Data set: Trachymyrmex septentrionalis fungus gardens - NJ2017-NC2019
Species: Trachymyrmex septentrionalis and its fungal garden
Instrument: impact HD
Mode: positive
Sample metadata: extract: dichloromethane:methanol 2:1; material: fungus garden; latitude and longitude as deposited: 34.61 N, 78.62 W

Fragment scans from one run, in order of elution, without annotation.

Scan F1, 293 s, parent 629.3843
315.185 -> 999,
187.093 -> 282,
316.189 -> 224,
269.178 -> 46,
317.196 -> 43,
188.096 -> 39

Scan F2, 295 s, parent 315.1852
187.093 -> 999,
213.111 -> 157,
199.094 -> 154,
171.060 -> 141,
315.185 -> 117,
188.096 -> 112,
145.042 -> 83,
147.058 -> 81,
157.043 -> 72,
227.127 -> 71

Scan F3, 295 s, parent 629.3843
315.185 -> 999,
187.093 -> 261,
316.189 -> 230,
317.197 -> 55,
269.177 -> 45,
188.096 -> 34

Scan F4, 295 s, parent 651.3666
337.168 -> 999,
338.172 -> 230,
339.183 -> 113,
315.185 -> 31

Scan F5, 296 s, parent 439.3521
203.161 -> 999,
191.161 -> 589,
189.145 -> 457,
133.077 -> 208,
135.093 -> 197,
147.094 -> 182,
161.111 -> 180,
204.166 -> 166,
205.177 -> 164,
107.057 -> 147

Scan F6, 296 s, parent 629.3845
315.185 -> 999,
187.093 -> 335,
317.201 -> 332,
271.193 -> 236,
316.189 -> 232,
325.204 -> 171,
299.189 -> 161,
253.181 -> 124,
269.177 -> 59,
318.205 -> 53

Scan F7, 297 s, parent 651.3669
339.184 -> 999,
340.187 -> 133,
337.169 -> 130,
295.192 -> 81,
333.194 -> 59,
317.201 -> 53,
271.193 -> 48,
299.189 -> 46,
338.174 -> 30,
315.186 -> 25

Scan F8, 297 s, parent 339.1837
339.184 -> 999,
295.191 -> 155,
296.198 -> 25,
323.189 -> 23,
159.093 -> 9,
337.162 -> 9,
145.077 -> 9,
131.062 -> 8,
123.054 -> 7,
109.074 -> 6

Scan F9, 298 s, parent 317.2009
271.193 -> 999,
149.073 -> 806,
109.074 -> 637,
187.093 -> 482,
253.181 -> 472,
189.108 -> 313,
145.078 -> 287,
121.075 -> 210,
317.201 -> 203,
133.077 -> 193

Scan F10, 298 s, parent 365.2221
221.099 -> 999,
121.075 -> 170,
195.083 -> 159,
222.102 -> 139,
159.094 -> 139,
173.115 -> 130,
109.073 -> 116,
107.059 -> 110,
285.173 -> 108,
163.089 -> 103

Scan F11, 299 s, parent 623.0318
623.032 -> 999,
540.004 -> 989,
477.987 -> 346,
558.015 -> 288,
475.990 -> 207,
393.964 -> 186,
455.984 -> 170,
415.967 -> 125,
413.972 -> 120,
331.944 -> 116

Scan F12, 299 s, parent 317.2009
149.074 -> 999,
271.193 -> 773,
109.074 -> 530,
253.181 -> 337,
133.077 -> 318,
187.093 -> 314,
189.109 -> 261,
145.078 -> 231,
269.177 -> 217,
121.076 -> 204

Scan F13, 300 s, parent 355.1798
337.167 -> 999,
310.179 -> 500,
321.172 -> 330,
305.140 -> 236,
122.008 -> 232,
355.181 -> 204,
338.172 -> 195,
293.176 -> 131,
329.163 -> 123,
323.152 -> 103

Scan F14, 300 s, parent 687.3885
355.180 -> 999,
357.195 -> 532,
356.183 -> 221,
321.173 -> 179,
341.200 -> 170,
301.205 -> 155,
339.184 -> 131,
337.168 -> 114,
358.199 -> 100,
310.181 -> 92

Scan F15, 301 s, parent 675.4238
341.200 -> 999,
357.195 -> 875,
323.188 -> 420,
355.180 -> 332,
342.203 -> 226,
358.199 -> 212,
329.163 -> 98,
324.192 -> 93,
356.183 -> 70,
321.173 -> 54

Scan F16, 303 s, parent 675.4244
357.195 -> 999,
341.200 -> 920,
323.189 -> 433,
358.199 -> 242,
342.203 -> 220,
355.180 -> 163,
329.163 -> 123,
324.192 -> 103,
191.086 -> 34,
359.203 -> 33

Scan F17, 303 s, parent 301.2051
147.094 -> 999,
255.197 -> 883,
133.077 -> 610,
123.091 -> 596,
199.130 -> 506,
109.074 -> 484,
145.078 -> 479,
301.205 -> 434,
159.096 -> 351,
105.042 -> 320

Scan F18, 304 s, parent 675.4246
357.196 -> 999,
341.200 -> 779,
323.189 -> 357,
358.199 -> 238,
342.204 -> 188,
329.163 -> 128,
324.193 -> 83,
191.086 -> 40,
359.203 -> 37,
330.167 -> 27

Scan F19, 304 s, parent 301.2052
147.094 -> 999,
123.091 -> 683,
255.197 -> 591,
133.077 -> 572,
109.074 -> 456,
301.205 -> 425,
199.130 -> 413,
145.078 -> 393,
241.180 -> 392,
159.095 -> 307

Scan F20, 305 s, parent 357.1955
317.201 -> 999,
173.112 -> 992,
253.181 -> 934,
357.196 -> 774,
329.162 -> 662,
197.114 -> 564,
145.078 -> 390,
147.094 -> 364,
187.129 -> 283,
271.193 -> 254

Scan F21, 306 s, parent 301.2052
255.197 -> 999,
147.094 -> 881,
133.077 -> 825,
145.078 -> 601,
197.114 -> 564,
253.180 -> 555,
159.096 -> 540,
199.130 -> 507,
173.113 -> 496,
301.205 -> 463

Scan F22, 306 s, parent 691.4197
357.195 -> 999,
358.199 -> 240,
339.184 -> 198,
340.189 -> 76,
359.203 -> 37,
355.178 -> 23

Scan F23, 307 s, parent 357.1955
173.112 -> 999,
253.181 -> 835,
317.202 -> 682,
197.114 -> 414,
147.095 -> 344,
145.077 -> 344,
131.061 -> 309,
357.194 -> 281,
254.185 -> 258,
187.129 -> 222

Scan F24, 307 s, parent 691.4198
357.195 -> 999,
358.199 -> 245,
339.184 -> 175,
340.190 -> 78,
359.202 -> 31,
323.188 -> 26,
341.196 -> 21

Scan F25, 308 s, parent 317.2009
159.095 -> 999,
173.112 -> 984,
253.181 -> 947,
133.077 -> 925,
147.094 -> 903,
145.078 -> 872,
243.196 -> 786,
215.163 -> 760,
197.114 -> 640,
187.130 -> 631

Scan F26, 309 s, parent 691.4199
357.195 -> 999,
358.199 -> 248,
339.184 -> 188,
340.190 -> 86,
359.202 -> 31,
323.188 -> 31,
341.196 -> 22,
271.155 -> 21

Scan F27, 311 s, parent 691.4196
357.195 -> 999,
358.199 -> 255,
339.184 -> 194,
340.190 -> 90,
359.202 -> 34,
323.188 -> 32,
341.196 -> 20

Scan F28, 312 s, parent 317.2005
149.073 -> 999,
271.192 -> 766,
159.096 -> 610,
147.094 -> 599,
253.181 -> 537,
227.163 -> 428,
173.112 -> 422,
133.077 -> 414,
145.077 -> 348,
171.096 -> 344

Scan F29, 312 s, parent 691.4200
357.195 -> 999,
689.403 -> 283,
339.184 -> 260,
358.200 -> 246,
691.421 -> 121,
340.188 -> 106,
323.186 -> 63,
349.225 -> 62,
322.178 -> 54,
321.173 -> 54

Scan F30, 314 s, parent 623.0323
623.032 -> 999,
540.004 -> 953,
477.986 -> 353,
558.014 -> 305,
393.964 -> 204,
475.988 -> 193,
455.982 -> 168,
413.970 -> 148,
415.968 -> 112,
541.005 -> 110

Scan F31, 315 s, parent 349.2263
349.227 -> 999,
131.061 -> 137,
159.096 -> 131,
147.094 -> 128,
121.076 -> 123,
171.097 -> 120,
133.078 -> 115,
95.056 -> 107,
145.077 -> 105,
107.056 -> 100

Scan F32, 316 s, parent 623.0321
623.031 -> 999,
540.004 -> 893,
477.986 -> 330,
558.016 -> 258,
393.964 -> 194,
475.989 -> 180,
455.983 -> 166,
415.966 -> 107,
413.970 -> 102,
331.946 -> 97

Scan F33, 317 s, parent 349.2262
349.226 -> 999,
253.180 -> 150,
197.114 -> 147,
105.043 -> 146,
347.207 -> 140,
347.176 -> 129,
159.095 -> 115,
157.081 -> 112,
121.075 -> 106,
145.078 -> 103

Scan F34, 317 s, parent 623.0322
623.032 -> 999,
540.004 -> 930,
477.986 -> 386,
558.016 -> 294,
393.963 -> 204,
475.989 -> 175,
455.984 -> 156,
413.970 -> 133,
415.966 -> 132,
331.944 -> 108

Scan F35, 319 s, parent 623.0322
623.033 -> 999,
540.005 -> 875,
477.985 -> 322,
558.014 -> 251,
475.990 -> 205,
393.965 -> 190,
455.984 -> 183,
413.971 -> 138,
415.967 -> 115,
541.003 -> 107

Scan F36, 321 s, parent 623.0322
623.032 -> 999,
540.005 -> 886,
477.987 -> 372,
558.016 -> 256,
475.991 -> 226,
393.964 -> 189,
455.982 -> 177,
413.971 -> 138,
415.966 -> 124,
331.944 -> 100

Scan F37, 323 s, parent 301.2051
133.077 -> 999,
145.078 -> 793,
255.197 -> 459,
199.131 -> 456,
159.095 -> 421,
147.094 -> 391,
131.061 -> 375,
143.063 -> 348,
197.113 -> 334,
173.114 -> 290

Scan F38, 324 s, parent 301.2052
133.077 -> 999,
131.061 -> 345,
147.094 -> 284,
145.078 -> 251,
143.063 -> 240,
199.130 -> 237,
173.112 -> 232,
255.198 -> 219,
159.096 -> 203,
105.042 -> 186

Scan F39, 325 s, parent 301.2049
133.077 -> 999,
173.112 -> 362,
131.061 -> 315,
159.096 -> 311,
147.094 -> 222,
143.062 -> 213,
255.197 -> 192,
145.078 -> 190,
199.130 -> 188,
185.113 -> 176

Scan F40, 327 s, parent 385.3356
268.287 -> 999,
310.301 -> 535,
292.287 -> 308,
311.298 -> 260,
385.334 -> 205,
269.290 -> 188,
149.110 -> 104,
103.022 -> 102,
121.076 -> 97,
95.056 -> 94

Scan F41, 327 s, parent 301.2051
133.077 -> 999,
131.061 -> 353,
159.095 -> 307,
173.112 -> 296,
117.043 -> 229,
185.113 -> 141,
143.062 -> 128,
147.094 -> 128,
109.074 -> 124,
199.130 -> 114

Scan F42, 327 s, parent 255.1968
173.112 -> 999,
131.061 -> 899,
185.113 -> 579,
143.062 -> 515,
129.045 -> 126,
128.037 -> 124,
174.116 -> 108,
132.064 -> 78,
186.116 -> 73,
117.044 -> 71

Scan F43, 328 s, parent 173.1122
131.061 -> 999,
91.025 -> 555,
129.045 -> 291,
116.036 -> 207,
128.037 -> 124,
132.065 -> 120,
143.062 -> 110,
115.029 -> 101,
173.111 -> 71,
156.068 -> 34

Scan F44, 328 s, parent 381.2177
268.287 -> 999,
310.300 -> 478,
173.112 -> 324,
292.290 -> 287,
209.097 -> 280,
235.116 -> 200,
357.167 -> 179,
109.074 -> 157,
149.109 -> 111,
375.176 -> 106

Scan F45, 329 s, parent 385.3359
268.287 -> 999,
310.300 -> 548,
292.289 -> 283,
311.300 -> 219,
269.290 -> 202,
385.336 -> 187,
109.073 -> 100,
83.055 -> 97,
95.056 -> 87,
97.036 -> 84

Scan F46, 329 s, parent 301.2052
133.077 -> 999,
131.061 -> 374,
173.112 -> 360,
159.095 -> 355,
117.043 -> 197,
143.062 -> 150,
147.094 -> 147,
185.114 -> 131,
145.078 -> 130,
109.074 -> 121

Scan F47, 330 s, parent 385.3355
268.286 -> 999,
310.300 -> 575,
292.288 -> 324,
311.300 -> 268,
269.292 -> 231,
109.074 -> 148,
385.334 -> 140,
149.109 -> 123,
107.057 -> 118,
123.091 -> 113

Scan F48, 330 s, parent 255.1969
173.113 -> 999,
131.061 -> 917,
185.114 -> 541,
143.063 -> 431,
129.044 -> 127,
128.037 -> 109,
174.116 -> 102,
132.066 -> 86,
186.118 -> 76,
144.065 -> 62

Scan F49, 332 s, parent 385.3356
268.287 -> 999,
310.300 -> 661,
292.288 -> 338,
311.298 -> 274,
269.291 -> 250,
385.335 -> 176,
95.056 -> 117,
103.022 -> 110,
107.058 -> 104,
97.072 -> 100

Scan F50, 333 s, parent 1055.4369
1055.438 -> 999,
625.245 -> 37,
539.208 -> 36,
453.169 -> 24,
711.286 -> 21,
385.336 -> 17,
155.048 -> 15,
626.250 -> 15,
797.323 -> 14,
367.127 -> 14

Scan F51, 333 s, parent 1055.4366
1055.437 -> 999,
539.210 -> 41,
711.285 -> 38,
625.245 -> 34,
453.167 -> 34,
367.128 -> 33,
155.047 -> 17,
797.327 -> 14,
969.404 -> 14,
281.084 -> 13

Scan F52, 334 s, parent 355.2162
355.216 -> 999,
323.188 -> 418,
353.199 -> 157,
338.336 -> 151,
147.094 -> 85,
253.181 -> 82,
121.074 -> 57,
173.112 -> 57,
105.042 -> 55,
324.187 -> 53

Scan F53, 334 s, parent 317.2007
317.201 -> 999,
271.192 -> 655,
149.074 -> 633,
197.113 -> 608,
253.182 -> 536,
133.076 -> 389,
159.096 -> 382,
187.092 -> 361,
147.057 -> 352,
211.132 -> 347

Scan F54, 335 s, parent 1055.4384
1055.438 -> 999,
711.288 -> 50,
539.207 -> 48,
625.248 -> 44,
389.187 -> 41,
373.191 -> 39,
315.185 -> 33,
707.421 -> 31,
155.050 -> 29,
1053.582 -> 29

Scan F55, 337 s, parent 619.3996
147.021 -> 999,
203.162 -> 566,
540.005 -> 452,
437.336 -> 441,
189.145 -> 380,
165.033 -> 350,
201.146 -> 350,
177.144 -> 225,
477.985 -> 208,
215.163 -> 207

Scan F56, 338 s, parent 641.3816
641.383 -> 999,
187.017 -> 115,
253.182 -> 70,
299.188 -> 69,
269.176 -> 69,
173.111 -> 66,
317.199 -> 65,
121.076 -> 63,
639.267 -> 62,
315.184 -> 57

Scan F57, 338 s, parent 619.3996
147.021 -> 999,
540.004 -> 682,
203.162 -> 485,
437.336 -> 419,
165.033 -> 390,
189.145 -> 344,
201.146 -> 276,
177.144 -> 265,
215.163 -> 258,
477.986 -> 253

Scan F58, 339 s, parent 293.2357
95.056 -> 999,
81.039 -> 705,
109.074 -> 543,
107.058 -> 314,
93.041 -> 272,
135.093 -> 266,
67.020 -> 257,
159.096 -> 256,
123.092 -> 221,
133.077 -> 220

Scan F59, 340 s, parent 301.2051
145.079 -> 999,
133.077 -> 834,
255.196 -> 735,
131.061 -> 669,
197.114 -> 597,
199.131 -> 583,
143.063 -> 573,
173.113 -> 549,
185.114 -> 505,
147.093 -> 478

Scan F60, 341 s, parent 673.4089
673.408 -> 999,
357.195 -> 403,
339.185 -> 398,
671.392 -> 325,
321.171 -> 268,
337.169 -> 181,
355.179 -> 180,
373.189 -> 143,
358.199 -> 134,
353.165 -> 103

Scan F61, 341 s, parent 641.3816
641.384 -> 999,
639.283 -> 503,
271.193 -> 302,
333.234 -> 283,
173.111 -> 277,
149.074 -> 188,
329.199 -> 187,
317.202 -> 169,
639.377 -> 168,
147.094 -> 167

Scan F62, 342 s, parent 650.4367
184.054 -> 999,
317.201 -> 157,
315.185 -> 150,
299.189 -> 137,
271.193 -> 107,
253.180 -> 105,
269.176 -> 96,
185.057 -> 73,
647.416 -> 72,
650.436 -> 67

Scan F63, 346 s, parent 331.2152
331.213 -> 999,
171.097 -> 191,
159.096 -> 184,
173.112 -> 183,
119.058 -> 162,
133.078 -> 150,
147.092 -> 142,
135.093 -> 132,
157.078 -> 132,
147.059 -> 127

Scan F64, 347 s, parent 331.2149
331.215 -> 999,
133.076 -> 180,
147.093 -> 160,
227.126 -> 136,
147.058 -> 121,
197.115 -> 120,
145.077 -> 115,
285.177 -> 112,
287.186 -> 110,
173.110 -> 105

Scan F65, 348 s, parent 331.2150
331.216 -> 999,
287.189 -> 216,
269.178 -> 215,
133.077 -> 189,
95.056 -> 188,
203.090 -> 157,
121.074 -> 147,
199.130 -> 147,
213.112 -> 144,
227.128 -> 126

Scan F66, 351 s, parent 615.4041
253.181 -> 999,
211.132 -> 798,
299.190 -> 417,
155.063 -> 333,
271.193 -> 299,
317.202 -> 291,
201.145 -> 248,
147.021 -> 244,
254.185 -> 224,
301.204 -> 214

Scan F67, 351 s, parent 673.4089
673.408 -> 999,
357.195 -> 709,
339.184 -> 400,
671.393 -> 237,
321.172 -> 206,
184.053 -> 176,
358.198 -> 154,
355.182 -> 144,
373.192 -> 117,
337.169 -> 108

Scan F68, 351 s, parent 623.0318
540.004 -> 999,
623.032 -> 955,
477.986 -> 369,
558.016 -> 335,
475.990 -> 246,
393.963 -> 241,
455.983 -> 207,
415.966 -> 135,
413.972 -> 133,
331.945 -> 124

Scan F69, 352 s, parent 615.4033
253.181 -> 999,
211.132 -> 709,
155.063 -> 438,
299.189 -> 434,
317.201 -> 361,
271.193 -> 331,
173.113 -> 311,
301.205 -> 257,
254.185 -> 253,
201.147 -> 251

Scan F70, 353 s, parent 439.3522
203.161 -> 999,
191.161 -> 541,
189.145 -> 456,
147.094 -> 210,
107.058 -> 194,
133.077 -> 194,
204.165 -> 190,
205.178 -> 190,
135.093 -> 187,
149.109 -> 161

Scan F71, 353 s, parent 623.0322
623.031 -> 999,
540.003 -> 905,
477.986 -> 329,
558.015 -> 295,
393.964 -> 179,
475.990 -> 179,
455.983 -> 157,
413.970 -> 146,
415.967 -> 121,
331.945 -> 112

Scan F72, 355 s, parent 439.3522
203.162 -> 999,
191.161 -> 685,
189.146 -> 486,
133.077 -> 236,
149.110 -> 225,
135.093 -> 219,
204.166 -> 205,
205.177 -> 204,
121.075 -> 184,
107.058 -> 182

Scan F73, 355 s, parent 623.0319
623.031 -> 999,
540.005 -> 868,
477.987 -> 324,
558.015 -> 291,
455.983 -> 187,
475.989 -> 179,
393.963 -> 163,
415.967 -> 126,
331.944 -> 113,
413.971 -> 109

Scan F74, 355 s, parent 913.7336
439.352 -> 999,
411.357 -> 979,
191.161 -> 970,
203.162 -> 468,
249.171 -> 417,
412.359 -> 342,
440.356 -> 318,
205.176 -> 173,
192.164 -> 154,
393.346 -> 149

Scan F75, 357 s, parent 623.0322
623.032 -> 999,
540.004 -> 922,
477.985 -> 374,
558.014 -> 315,
393.964 -> 220,
455.983 -> 182,
475.989 -> 178,
413.970 -> 138,
538.257 -> 126,
331.945 -> 125

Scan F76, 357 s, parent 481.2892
481.288 -> 999,
355.217 -> 507,
356.220 -> 145,
479.342 -> 63,
479.307 -> 61,
167.052 -> 21,
383.324 -> 18,
93.040 -> 17,
373.228 -> 16,
357.222 -> 16

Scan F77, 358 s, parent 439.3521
203.162 -> 999,
191.161 -> 574,
189.145 -> 471,
135.092 -> 250,
133.077 -> 238,
121.075 -> 223,
205.178 -> 210,
147.094 -> 200,
119.060 -> 197,
107.058 -> 168

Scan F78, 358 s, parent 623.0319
623.032 -> 999,
540.004 -> 934,
477.986 -> 357,
558.015 -> 311,
475.991 -> 224,
393.964 -> 208,
455.984 -> 175,
413.971 -> 125,
415.968 -> 121,
538.256 -> 118

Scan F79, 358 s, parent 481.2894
481.289 -> 999,
355.216 -> 450,
356.220 -> 110,
479.313 -> 45,
479.346 -> 42,
167.048 -> 29,
168.044 -> 22,
109.073 -> 20,
373.227 -> 17,
357.219 -> 16

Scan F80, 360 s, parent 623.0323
540.004 -> 999,
623.032 -> 980,
477.986 -> 371,
558.015 -> 327,
393.964 -> 194,
475.989 -> 187,
455.984 -> 167,
413.972 -> 150,
538.255 -> 149,
415.966 -> 143

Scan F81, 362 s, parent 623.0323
623.032 -> 999,
540.004 -> 947,
558.015 -> 353,
477.986 -> 337,
393.964 -> 221,
455.983 -> 212,
475.992 -> 204,
415.967 -> 157,
413.972 -> 142,
541.007 -> 114

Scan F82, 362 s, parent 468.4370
368.344 -> 999,
311.284 -> 657,
468.436 -> 519,
369.347 -> 277,
312.287 -> 184,
102.063 -> 143,
328.311 -> 129,
453.334 -> 74,
123.091 -> 73,
95.056 -> 65

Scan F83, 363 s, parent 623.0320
623.031 -> 999,
540.004 -> 894,
477.985 -> 340,
558.016 -> 333,
393.964 -> 210,
475.991 -> 203,
455.983 -> 182,
415.965 -> 137,
413.971 -> 126,
541.007 -> 107

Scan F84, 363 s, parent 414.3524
104.043 -> 999,
97.073 -> 426,
83.054 -> 359,
293.275 -> 306,
119.059 -> 297,
95.057 -> 257,
107.059 -> 225,
135.093 -> 217,
111.090 -> 197,
93.040 -> 196

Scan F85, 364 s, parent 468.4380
368.345 -> 999,
311.284 -> 679,
468.438 -> 479,
369.349 -> 245,
328.312 -> 178,
312.286 -> 126,
102.064 -> 122,
109.073 -> 76,
453.329 -> 73,
107.058 -> 61

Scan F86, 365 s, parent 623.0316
623.032 -> 999,
540.004 -> 854,
477.985 -> 335,
558.014 -> 286,
475.990 -> 181,
393.963 -> 179,
455.982 -> 166,
413.970 -> 128,
415.966 -> 114,
541.006 -> 107

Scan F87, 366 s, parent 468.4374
368.345 -> 999,
311.284 -> 632,
468.439 -> 456,
369.348 -> 277,
102.063 -> 133,
328.312 -> 132,
312.286 -> 112,
271.190 -> 72,
453.336 -> 68,
135.092 -> 67

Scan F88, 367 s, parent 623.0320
623.032 -> 999,
540.004 -> 950,
477.985 -> 369,
558.017 -> 332,
393.964 -> 242,
455.983 -> 189,
475.990 -> 183,
413.970 -> 134,
415.966 -> 121,
351.951 -> 97

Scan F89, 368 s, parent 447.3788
393.345 -> 999,
157.080 -> 489,
159.095 -> 489,
173.114 -> 443,
145.077 -> 394,
253.182 -> 368,
119.059 -> 363,
411.355 -> 313,
147.092 -> 295,
133.077 -> 287

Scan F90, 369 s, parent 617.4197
540.004 -> 999,
299.190 -> 963,
173.112 -> 557,
477.988 -> 338,
539.240 -> 320,
253.180 -> 316,
131.061 -> 252,
558.017 -> 252,
393.965 -> 244,
171.096 -> 240

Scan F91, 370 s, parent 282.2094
282.209 -> 999,
134.072 -> 814,
211.118 -> 106,
210.110 -> 100,
135.076 -> 64,
212.122 -> 26

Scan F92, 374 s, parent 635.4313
301.205 -> 999,
565.245 -> 647,
255.197 -> 624,
173.112 -> 513,
253.182 -> 320,
317.201 -> 315,
302.210 -> 225,
299.189 -> 224,
147.095 -> 198,
133.077 -> 194

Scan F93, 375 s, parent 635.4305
301.205 -> 999,
255.197 -> 548,
173.112 -> 411,
317.201 -> 275,
302.209 -> 270,
253.181 -> 266,
565.245 -> 253,
133.077 -> 216,
271.195 -> 177,
147.095 -> 175

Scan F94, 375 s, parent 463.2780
463.277 -> 999,
355.216 -> 333,
356.219 -> 75,
95.056 -> 19,
165.071 -> 17,
373.226 -> 17,
461.294 -> 15,
133.078 -> 15,
185.112 -> 13,
443.345 -> 13

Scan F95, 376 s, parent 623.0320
623.032 -> 999,
540.004 -> 872,
477.985 -> 309,
558.014 -> 294,
393.962 -> 200,
475.990 -> 192,
455.984 -> 152,
415.967 -> 120,
413.970 -> 115,
331.943 -> 103

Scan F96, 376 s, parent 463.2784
463.278 -> 999,
355.216 -> 396,
356.217 -> 80,
461.319 -> 31,
112.060 -> 19,
165.070 -> 19,
93.040 -> 18,
199.125 -> 18,
460.340 -> 17,
357.221 -> 17

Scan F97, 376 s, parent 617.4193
540.005 -> 999,
173.113 -> 835,
253.181 -> 816,
477.985 -> 414,
558.016 -> 354,
299.190 -> 343,
271.192 -> 300,
317.202 -> 280,
211.131 -> 262,
393.965 -> 258

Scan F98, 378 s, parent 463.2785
463.277 -> 999,
355.217 -> 332,
356.220 -> 89,
135.093 -> 42,
461.308 -> 40,
121.074 -> 38,
95.056 -> 33,
461.359 -> 30,
205.105 -> 26,
109.073 -> 25

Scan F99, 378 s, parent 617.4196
540.005 -> 999,
173.113 -> 914,
253.181 -> 692,
477.988 -> 384,
299.189 -> 369,
558.014 -> 287,
255.196 -> 250,
317.201 -> 244,
211.130 -> 240,
475.987 -> 221

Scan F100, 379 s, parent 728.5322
276.221 -> 999,
548.464 -> 593,
260.225 -> 558,
184.054 -> 267,
259.194 -> 251,
514.457 -> 242,
294.230 -> 234,
530.452 -> 225,
549.469 -> 223,
277.216 -> 202
